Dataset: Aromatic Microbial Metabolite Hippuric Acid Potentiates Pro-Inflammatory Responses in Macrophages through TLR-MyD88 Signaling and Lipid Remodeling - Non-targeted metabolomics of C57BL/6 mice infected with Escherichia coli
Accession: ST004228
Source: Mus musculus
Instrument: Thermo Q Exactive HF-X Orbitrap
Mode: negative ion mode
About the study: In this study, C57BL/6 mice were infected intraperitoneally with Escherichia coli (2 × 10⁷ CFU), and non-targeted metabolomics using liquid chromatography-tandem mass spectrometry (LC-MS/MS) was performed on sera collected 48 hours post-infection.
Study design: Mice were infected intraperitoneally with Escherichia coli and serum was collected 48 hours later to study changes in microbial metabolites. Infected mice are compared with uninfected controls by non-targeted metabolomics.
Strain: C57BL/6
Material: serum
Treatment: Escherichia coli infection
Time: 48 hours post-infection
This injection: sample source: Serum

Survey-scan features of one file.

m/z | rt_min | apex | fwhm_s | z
309.8946 | 16.07 | 2.3e5 | 16 | -
340.8817 | 16.09 | 3.5e6 | 19 | -
771.7451 | 16.09 | 3.1e6 | 12 | -
738.7589 | 16.09 | 3.0e6 | 12 | -
479.8322 | 16.09 | 2.7e6 | 18 | -
298.9058 | 16.09 | 1.6e6 | 27 | -
580.3134 | 16.09 | 1.6e6 | 11 | 2
666.2819 | 16.09 | 1.4e6 | 13 | 2
754.0842 | 16.09 | 1.4e6 | 10 | -
560.3170 | 16.09 | 1.4e6 | 13 | -
246.9426 | 16.09 | 1.4e6 | 20 | -
732.0931 | 16.09 | 1.3e6 | 6 | -
83.7250 | 16.09 | 1.3e6 | 17 | -
691.7619 | 16.09 | 1.2e6 | 16 | -
844.7230 | 16.09 | 1.2e6 | 9 | -
454.3523 | 16.09 | 7.1e5 | 11 | -
772.2460 | 16.09 | 5.8e5 | 17 | -
82.9743 | 16.09 | 5.8e5 | 10 | -
648.1193 | 16.09 | 5.7e5 | 15 | -
86.9733 | 16.09 | 5.2e5 | 15 | -
280.8952 | 16.09 | 4.6e5 | 20 | -
655.2910 | 16.09 | 4.5e5 | 16 | -
480.3338 | 16.09 | 4.3e5 | 11 | -
296.9194 | 16.09 | 4.2e5 | 19 | -
661.4500 | 16.09 | 3.9e5 | 11 | -
110.2175 | 16.09 | 3.6e5 | 18 | -
310.9353 | 16.09 | 2.8e5 | 12 | -
71.9829 | 16.09 | 2.8e5 | 15 | -
99.0428 | 16.09 | 2.1e5 | 22 | -
526.8293 | 16.11 | 4.1e6 | 15 | -
356.9044 | 16.11 | 4.0e6 | 17 | -
373.8677 | 16.11 | 3.9e6 | 19 | -
430.8495 | 16.11 | 3.4e6 | 22 | -
446.8463 | 16.11 | 3.1e6 | 17 | -
930.6922 | 16.11 | 2.6e6 | 13 | 1
202.9527 | 16.11 | 2.4e6 | 20 | -
250.9399 | 16.11 | 2.3e6 | 17 | -
654.7894 | 16.11 | 2.1e6 | 15 | -
470.8421 | 16.11 | 2.0e6 | 20 | -
536.8142 | 16.11 | 1.9e6 | 20 | -
320.8858 | 16.11 | 1.8e6 | 18 | -
613.2994 | 16.11 | 1.7e6 | 10 | -
100.2182 | 16.11 | 1.5e6 | 16 | -
638.7793 | 16.11 | 1.4e6 | 15 | -
73.7268 | 16.11 | 1.3e6 | 17 | -
100.2192 | 16.11 | 1.3e6 | 16 | -
73.7275 | 16.11 | 1.1e6 | 17 | -
767.4145 | 16.11 | 1.1e6 | 6 | -
83.7258 | 16.11 | 1.1e6 | 17 | -
499.8288 | 16.11 | 9.3e5 | 18 | -
558.7961 | 16.11 | 8.9e5 | 17 | -
633.2957 | 16.11 | 8.3e5 | 9 | 2
431.8685 | 16.11 | 6.1e5 | 11 | -
342.8957 | 16.11 | 5.8e5 | 17 | -
707.7713 | 16.11 | 5.4e5 | 7 | -
91.9716 | 16.11 | 5.1e5 | 15 | -
315.4019 | 16.11 | 4.9e5 | 16 | -
91.9725 | 16.11 | 4.8e5 | 15 | -
67.2320 | 16.11 | 4.8e5 | 19 | -
864.7183 | 16.11 | 4.6e5 | 10 | -
67.2325 | 16.11 | 4.5e5 | 18 | -
758.7549 | 16.11 | 4.5e5 | 18 | -
110.2164 | 16.11 | 4.3e5 | 17 | -
167.9915 | 16.11 | 4.2e5 | 23 | -
792.2427 | 16.11 | 3.9e5 | 15 | -
427.3514 | 16.11 | 3.6e5 | 17 | -
468.8414 | 16.11 | 3.5e5 | 18 | -
126.7096 | 16.11 | 2.9e5 | 17 | -
402.8837 | 16.11 | 2.9e5 | 15 | -
382.8732 | 16.11 | 2.8e5 | 12 | -
153.2025 | 16.11 | 2.5e5 | 10 | -
426.8499 | 16.12 | 3.4e6 | 19 | 1
378.8864 | 16.12 | 3.1e6 | 17 | -
162.9561 | 16.12 | 1.5e6 | 17 | -
420.8647 | 16.12 | 1.4e6 | 13 | -
552.8110 | 16.12 | 1.2e6 | 16 | -
188.9345 | 16.12 | 1.1e6 | 8 | -
389.8777 | 16.12 | 9.6e5 | 13 | -
789.4057 | 16.12 | 8.8e5 | 15 | -
897.7055 | 16.12 | 8.5e5 | 10 | -
711.7581 | 16.12 | 6.9e5 | 12 | -
86.9725 | 16.12 | 6.7e5 | 15 | -
234.9174 | 16.12 | 6.6e5 | 19 | -
739.2604 | 16.12 | 6.5e5 | 15 | -
68.0901 | 16.12 | 6.2e5 | 13 | -
166.9532 | 16.12 | 5.8e5 | 11 | -
601.8064 | 16.12 | 4.9e5 | 13 | -
162.9434 | 16.12 | 4.7e5 | 16 | -
68.0907 | 16.12 | 4.5e5 | 13 | -
150.9625 | 16.12 | 3.4e5 | 21 | -
261.9180 | 16.12 | 3.3e5 | 17 | -
103.0278 | 16.12 | 3.1e5 | 21 | -
126.7107 | 16.12 | 3.0e5 | 15 | -
188.9600 | 16.12 | 2.9e5 | 21 | -
227.9269 | 16.12 | 2.8e5 | 10 | -
404.8701 | 16.12 | 2.8e5 | 23 | -
81.0151 | 16.12 | 2.5e5 | 16 | -
189.6979 | 16.12 | 2.1e5 | 7 | -
791.7410 | 16.14 | 2.2e6 | 11 | -
683.4409 | 16.14 | 1.2e6 | 17 | -
652.7906 | 16.14 | 1.1e6 | 15 | -
696.7714 | 16.14 | 8.1e5 | 19 | -
303.9091 | 16.14 | 7.0e5 | 17 | -
908.7090 | 16.14 | 5.9e5 | 12 | -
532.8146 | 16.14 | 5.9e5 | 19 | -
166.9616 | 16.14 | 4.9e5 | 18 | -
188.9610 | 16.14 | 4.3e5 | 12 | -
204.9708 | 16.14 | 3.7e5 | 17 | -
754.7524 | 16.14 | 3.5e5 | 18 | -
180.9582 | 16.14 | 3.3e5 | 30 | -
772.7462 | 16.14 | 3.2e5 | 19 | -
400.9336 | 16.14 | 3.2e5 | 11 | -
122.9565 | 16.14 | 3.0e5 | 19 | -
294.9442 | 16.14 | 3.0e5 | 15 | -
473.8466 | 16.14 | 2.7e5 | 6 | -
166.9400 | 16.14 | 2.2e5 | 7 | -
190.9551 | 16.16 | 7.5e5 | 18 | -
462.8691 | 16.16 | 6.9e5 | 15 | -
362.8915 | 16.16 | 4.7e5 | 16 | -
568.8333 | 16.16 | 3.9e5 | 15 | -
164.9782 | 16.16 | 3.1e5 | 21 | -
162.9725 | 16.16 | 3.1e5 | 17 | -
236.9314 | 16.18 | 2.0e6 | 31 | -
294.8960 | 16.18 | 1.0e6 | 16 | -
146.9797 | 16.18 | 9.1e5 | 15 | -
168.9617 | 16.18 | 8.3e5 | 22 | -
122.9704 | 16.18 | 8.0e5 | 10 | -
534.8161 | 16.18 | 5.8e5 | 7 | -
302.9032 | 16.18 | 5.5e5 | 27 | -
362.8771 | 16.18 | 4.5e5 | 19 | -
739.7611 | 16.18 | 4.2e5 | 17 | -
336.8890 | 16.18 | 3.8e5 | 21 | -
376.9071 | 16.18 | 3.1e5 | 13 | -
342.8836 | 16.18 | 2.9e5 | 6 | -
162.9537 | 16.18 | 2.8e5 | 20 | -
156.9461 | 16.20 | 2.7e6 | 8 | -
567.8021 | 16.20 | 1.2e6 | 9 | -
145.9789 | 16.20 | 1.1e6 | 23 | -
461.8378 | 16.20 | 1.0e6 | 9 | -
746.7456 | 16.20 | 4.8e5 | 7 | -
122.9713 | 16.20 | 3.3e5 | 7 | -
759.4088 | 16.20 | 3.2e5 | 7 | -
82.9746 | 16.20 | 2.8e5 | 7 | -
693.7635 | 16.22 | 7.8e5 | 10 | -
409.3571 | 16.22 | 5.7e5 | 8 | 2
144.9721 | 16.22 | 3.4e5 | 8 | -
100.0016 | 16.22 | 2.9e5 | 23 | -
662.7758 | 16.22 | 2.2e5 | 7 | -
668.7654 | 16.22 | 2.1e5 | 8 | -
375.8695 | 16.24 | 3.6e6 | 9 | -
116.9595 | 16.24 | 3.5e6 | 4 | -
182.9314 | 16.24 | 3.2e6 | 4 | -
620.7849 | 16.24 | 1.3e6 | 8 | -
587.7988 | 16.24 | 1.2e6 | 8 | -
840.7014 | 16.24 | 7.9e5 | 7 | -
356.3749 | 16.24 | 7.1e5 | 6 | 2
640.7811 | 16.24 | 7.1e5 | 9 | -
726.7492 | 16.24 | 7.1e5 | 7 | -
376.3711 | 16.24 | 4.5e5 | 7 | -
754.7337 | 16.24 | 3.5e5 | 4 | -
593.7840 | 16.24 | 3.5e5 | 8 | -
724.0870 | 16.24 | 2.9e5 | 7 | -
140.9656 | 16.24 | 2.6e5 | 13 | -
456.8350 | 16.25 | 4.1e6 | 9 | 1
522.8070 | 16.25 | 2.5e6 | 9 | -
628.7717 | 16.25 | 1.6e6 | 9 | -
562.7996 | 16.25 | 1.3e6 | 9 | -
673.7673 | 16.25 | 8.7e5 | 8 | -
284.8986 | 16.25 | 8.4e5 | 10 | -
500.8249 | 16.25 | 8.3e5 | 7 | -
401.8511 | 16.25 | 7.8e5 | 8 | -
302.8908 | 16.25 | 6.8e5 | 10 | -
434.8369 | 16.25 | 5.9e5 | 10 | -
372.8782 | 16.25 | 5.5e5 | 8 | -
487.8196 | 16.25 | 5.3e5 | 7 | -
454.8333 | 16.25 | 5.3e5 | 6 | -
381.8549 | 16.25 | 4.9e5 | 9 | -
779.7316 | 16.25 | 4.7e5 | 8 | -
575.7894 | 16.25 | 3.1e5 | 6 | -
394.8601 | 16.25 | 3.0e5 | 9 | -
674.2684 | 16.25 | 2.9e5 | 9 | -
486.8161 | 16.25 | 2.9e5 | 9 | -
276.9112 | 16.25 | 2.2e5 | 6 | -
348.8689 | 16.25 | 2.2e5 | 8 | -
86.9747 | 16.27 | 2.0e6 | 13 | -
363.8602 | 16.27 | 1.1e6 | 8 | -
78.9591 | 16.27 | 9.1e5 | 11 | -
734.7371 | 16.27 | 7.4e5 | 8 | -
446.8237 | 16.27 | 5.2e5 | 10 | -
180.9323 | 16.27 | 4.7e5 | 11 | -
648.7681 | 16.27 | 4.0e5 | 9 | -
595.7858 | 16.27 | 3.9e5 | 7 | -
701.7501 | 16.27 | 3.7e5 | 6 | -
552.7883 | 16.27 | 3.4e5 | 9 | -
601.7713 | 16.27 | 2.6e5 | 6 | -
709.7380 | 16.27 | 2.2e5 | 4 | -
139.9755 | 16.29 | 2.4e6 | 4 | -
288.8960 | 16.29 | 1.3e6 | 10 | -
472.8089 | 16.29 | 1.0e6 | 9 | -
538.7810 | 16.29 | 7.7e5 | 8 | -
383.8564 | 16.29 | 6.0e5 | 8 | -
222.9241 | 16.29 | 5.7e5 | 11 | -
380.8518 | 16.29 | 5.4e5 | 11 | -
636.7588 | 16.29 | 4.1e5 | 3 | -
681.7537 | 16.29 | 3.8e5 | 9 | -
469.8246 | 16.29 | 3.8e5 | 6 | -
328.8885 | 16.29 | 3.1e5 | 8 | -
495.8063 | 16.29 | 2.4e5 | 8 | -
750.7099 | 16.29 | 2.3e5 | 6 | -
583.7763 | 16.29 | 2.3e5 | 6 | -
124.0404 | 16.29 | 2.1e5 | 220 | -
340.8591 | 16.31 | 5.4e5 | 10 | -
644.7459 | 16.31 | 4.2e5 | 8 | -
266.9139 | 16.31 | 4.2e5 | 11 | -
578.7735 | 16.31 | 4.0e5 | 8 | -
314.8801 | 16.31 | 2.9e5 | 8 | -
689.7412 | 16.31 | 2.5e5 | 6 | -
409.8380 | 16.31 | 2.3e5 | 6 | -
432.8163 | 16.33 | 2.4e6 | 9 | 1
161.9575 | 16.33 | 1.1e6 | 12 | -
424.8296 | 16.33 | 6.2e5 | 7 | -
516.7989 | 16.33 | 2.9e5 | 9 | -
442.8239 | 16.33 | 2.7e5 | 7 | -
503.7931 | 16.33 | 2.2e5 | 4 | -
326.8518 | 16.35 | 3.9e6 | 9 | 1
366.8443 | 16.35 | 2.4e6 | 9 | -
274.8874 | 16.35 | 1.2e6 | 10 | -
368.8425 | 16.35 | 3.7e5 | 8 | -
371.8470 | 16.35 | 3.6e5 | 7 | -
554.7547 | 16.35 | 3.6e5 | 8 | -
660.7197 | 16.35 | 2.7e5 | 6 | -
511.7800 | 16.35 | 2.4e5 | 5 | -
84.0091 | 16.37 | 3.6e6 | 26 | -
91.0221 | 16.37 | 1.9e6 | 109 | -
200.9421 | 16.37 | 1.8e6 | 12 | -
448.7903 | 16.37 | 1.2e6 | 8 | -
156.9520 | 16.37 | 9.5e5 | 9 | -
304.8699 | 16.37 | 6.3e5 | 9 | -
244.9319 | 16.37 | 5.8e5 | 15 | -
488.7831 | 16.37 | 4.3e5 | 9 | -
356.8332 | 16.37 | 2.8e5 | 25 | -
458.7981 | 16.37 | 2.4e5 | 5 | -
252.9054 | 16.37 | 2.3e5 | 12 | -
234.8948 | 16.39 | 1.3e6 | 15 | -
78.9591 | 16.39 | 9.4e5 | 16 | -
296.8951 | 16.39 | 4.3e5 | 14 | -
396.8256 | 16.39 | 3.4e5 | 9 | -
440.8032 | 16.39 | 3.2e5 | 6 | -
570.7289 | 16.39 | 3.2e5 | 7 | -
282.8879 | 16.39 | 3.1e5 | 11 | -
174.9523 | 16.39 | 2.7e5 | 9 | -
474.7719 | 16.39 | 2.7e5 | 5 | -
384.8166 | 16.39 | 2.4e5 | 9 | -
342.8258 | 16.40 | 1.8e6 | 10 | 1
118.9577 | 16.40 | 1.6e6 | 8 | -
382.8184 | 16.40 | 1.2e6 | 8 | -
504.7573 | 16.40 | 3.1e5 | 7 | -
194.9082 | 16.40 | 3.1e5 | 11 | -
478.7717 | 16.40 | 2.1e5 | 10 | -
466.7622 | 16.40 | 2.1e5 | 7 | -
95.9858 | 16.42 | 3.5e6 | 17 | -
464.7642 | 16.42 | 7.1e5 | 9 | -
398.7923 | 16.42 | 6.7e5 | 14 | -
278.8520 | 16.42 | 3.5e5 | 12 | -
141.9737 | 16.42 | 3.4e5 | 17 | -
586.7034 | 16.42 | 2.3e5 | 7 | -
198.9055 | 16.44 | 2.9e6 | 12 | -
276.8539 | 16.44 | 1.9e6 | 14 | -
320.8438 | 16.44 | 5.7e5 | 12 | -
216.9160 | 16.44 | 4.3e5 | 14 | -
119.0016 | 16.44 | 4.3e5 | 16 | -
177.9315 | 16.44 | 3.5e5 | 12 | -
520.7312 | 16.44 | 2.6e5 | 10 | -
97.9839 | 16.44 | 2.3e5 | 18 | -
298.8618 | 16.44 | 2.2e5 | 12 | -
602.6773 | 16.44 | 2.1e5 | 8 | -
72.9698 | 16.46 | 4.0e6 | 17 | -
93.0346 | 16.46 | 2.9e6 | 17 | -
154.9156 | 16.46 | 2.4e6 | 12 | -
138.0197 | 16.46 | 2.3e6 | 44 | -
118.9577 | 16.46 | 1.7e6 | 6 | -
260.9059 | 16.46 | 8.3e5 | 14 | -
290.8613 | 16.46 | 6.1e5 | 23 | -
480.7383 | 16.46 | 4.4e5 | 13 | -
200.9036 | 16.46 | 4.0e5 | 11 | -
183.9654 | 16.46 | 3.1e5 | 16 | -
236.8614 | 16.48 | 3.8e6 | 11 | 1
157.1235 | 16.48 | 1.6e6 | 11 | -
358.7999 | 16.48 | 1.0e6 | 13 | -
250.8687 | 16.48 | 7.2e5 | 17 | -
292.8280 | 16.48 | 5.3e5 | 11 | -
214.9110 | 16.48 | 4.7e5 | 18 | -
336.8179 | 16.48 | 4.1e5 | 10 | -
360.7980 | 16.48 | 2.7e5 | 13 | -
74.9679 | 16.48 | 2.7e5 | 14 | -
414.7665 | 16.50 | 4.5e5 | 13 | -
312.8692 | 16.50 | 4.1e5 | 16 | -
374.7738 | 16.50 | 3.6e5 | 10 | -
496.7125 | 16.50 | 3.3e5 | 9 | -
306.8352 | 16.50 | 2.5e5 | 15 | -
174.9519 | 16.50 | 2.3e5 | 5 | -
428.7735 | 16.50 | 2.3e5 | 16 | -
100.9857 | 16.54 | 3.8e6 | 7 | -
76.9701 | 16.57 | 3.4e5 | 157 | -
494.7457 | 16.57 | 2.4e5 | 15 | -
138.0197 | 16.59 | 2.0e6 | 5 | -
143.1078 | 16.59 | 1.4e6 | 5 | -
121.0295 | 16.59 | 1.1e6 | 11 | -
115.0765 | 16.59 | 1.1e6 | 6 | -
78.9589 | 16.59 | 8.5e5 | 8 | -
214.9369 | 16.59 | 6.8e5 | 18 | -
372.8070 | 16.59 | 3.7e5 | 17 | -
412.7998 | 16.61 | 2.9e5 | 19 | -
84.0092 | 16.63 | 3.4e6 | 7 | -
96.9698 | 16.63 | 8.5e5 | 5 | -
448.8151 | 16.63 | 3.9e5 | 13 | -
426.8329 | 16.63 | 2.1e5 | 13 | -
138.0197 | 16.69 | 2.0e6 | 7 | -
143.1078 | 16.69 | 1.4e6 | 6 | -
194.9060 | 16.69 | 1.1e6 | 9 | -
115.0765 | 16.69 | 9.6e5 | 7 | -
470.7970 | 16.69 | 2.8e5 | 10 | -
388.8771 | 16.69 | 2.6e5 | 29 | -
274.8874 | 16.71 | 6.4e5 | 16 | -
454.8232 | 16.71 | 3.3e5 | 15 | -
432.8410 | 16.73 | 6.3e5 | 16 | -
340.8591 | 16.73 | 2.4e5 | 15 | -
410.8590 | 16.75 | 5.3e5 | 24 | -
84.0092 | 16.76 | 3.4e6 | 14 | -
219.1756 | 16.76 | 3.3e6 | 9 | -
93.0346 | 16.76 | 2.7e6 | 14 | -
138.0197 | 16.76 | 2.1e6 | 6 | -
191.0199 | 16.76 | 1.6e6 | 6 | -
157.1234 | 16.76 | 1.5e6 | 15 | -
143.1078 | 16.76 | 1.4e6 | 5 | -
144.9755 | 16.76 | 1.3e6 | 10 | -
116.9286 | 16.78 | 2.4e6 | 14 | -
176.9609 | 16.78 | 6.1e5 | 23 | -
174.9521 | 16.78 | 4.5e5 | 19 | -
162.9602 | 16.78 | 3.1e5 | 29 | -
608.8062 | 16.78 | 2.1e5 | 19 | -
188.9396 | 16.80 | 2.3e5 | 27 | -
228.9320 | 16.80 | 2.0e5 | 22 | -
121.0295 | 16.82 | 1.2e6 | 13 | -
96.9698 | 16.82 | 9.4e5 | 13 | -
258.9133 | 16.82 | 7.2e5 | 34 | -
236.9314 | 16.84 | 4.6e5 | 50 | -
143.1078 | 16.86 | 1.4e6 | 6 | -
438.8490 | 16.86 | 3.3e5 | 26 | -
194.9060 | 16.88 | 2.3e6 | 11 | -
234.9237 | 16.88 | 1.5e6 | 11 | -
116.9286 | 16.92 | 2.5e6 | 14 | -
214.9369 | 16.92 | 1.1e6 | 19 | -
94.9930 | 16.92 | 5.0e5 | 14 | -
191.0199 | 16.94 | 2.3e6 | 14 | -
394.8849 | 16.94 | 1.4e6 | 71 | 1
96.9698 | 16.94 | 9.5e5 | 5 | -
218.9208 | 16.94 | 8.8e5 | 48 | -
93.0346 | 16.96 | 2.9e6 | 14 | -
138.0197 | 16.96 | 2.2e6 | 10 | -
78.9591 | 16.96 | 1.1e6 | 29 | -
416.8671 | 16.96 | 9.0e5 | 41 | 1
176.9609 | 16.96 | 7.2e5 | 22 | -
614.8138 | 16.96 | 2.6e5 | 35 | -
121.0295 | 16.97 | 1.2e6 | 8 | -
94.9927 | 17.01 | 5.4e5 | 9 | -
592.8317 | 17.01 | 4.2e5 | 56 | -
84.0092 | 17.03 | 3.6e6 | 18 | -
115.0765 | 17.05 | 1.1e6 | 19 | -
174.9523 | 17.05 | 5.0e5 | 21 | -
144.9755 | 17.11 | 7.8e5 | 49 | -
93.0346 | 17.13 | 2.7e6 | 9 | -
86.9748 | 17.13 | 2.0e6 | 66 | -
115.0765 | 17.13 | 1.1e6 | 16 | -
121.0295 | 17.14 | 1.2e6 | 16 | -
570.8495 | 17.16 | 7.5e5 | 89 | -
96.9698 | 17.18 | 9.7e5 | 19 | -
94.9930 | 17.18 | 6.5e5 | 16 | -
176.9609 | 17.26 | 7.5e5 | 7 | -
174.9527 | 17.26 | 4.7e5 | 27 | -
116.9286 | 17.28 | 2.4e6 | 18 | -
234.9361 | 17.28 | 1.1e6 | 44 | -
84.0092 | 17.30 | 3.5e6 | 8 | -
143.1078 | 17.30 | 1.6e6 | 35 | -
121.0295 | 17.30 | 1.3e6 | 6 | -
101.0608 | 17.30 | 1.0e6 | 31 | -
94.9904 | 17.30 | 6.0e5 | 17 | -
96.9698 | 17.32 | 1.0e6 | 6 | -
138.0197 | 17.33 | 2.2e6 | 7 | -
219.1756 | 17.35 | 3.4e6 | 46 | -
234.9237 | 17.35 | 2.1e6 | 30 | -
157.1234 | 17.35 | 1.7e6 | 25 | -
234.9361 | 17.35 | 1.1e6 | 14 | -
93.0346 | 17.37 | 2.9e6 | 13 | -
78.9591 | 17.37 | 1.2e6 | 25 | -
116.9286 | 17.39 | 2.5e6 | 11 | -
191.0199 | 17.39 | 2.3e6 | 9 | 1
128.0353 | 17.39 | 2.3e5 | 87 | -
100.9856 | 17.41 | 1.0e6 | 3 | -
166.0544 | 17.41 | 8.6e5 | 79 | -
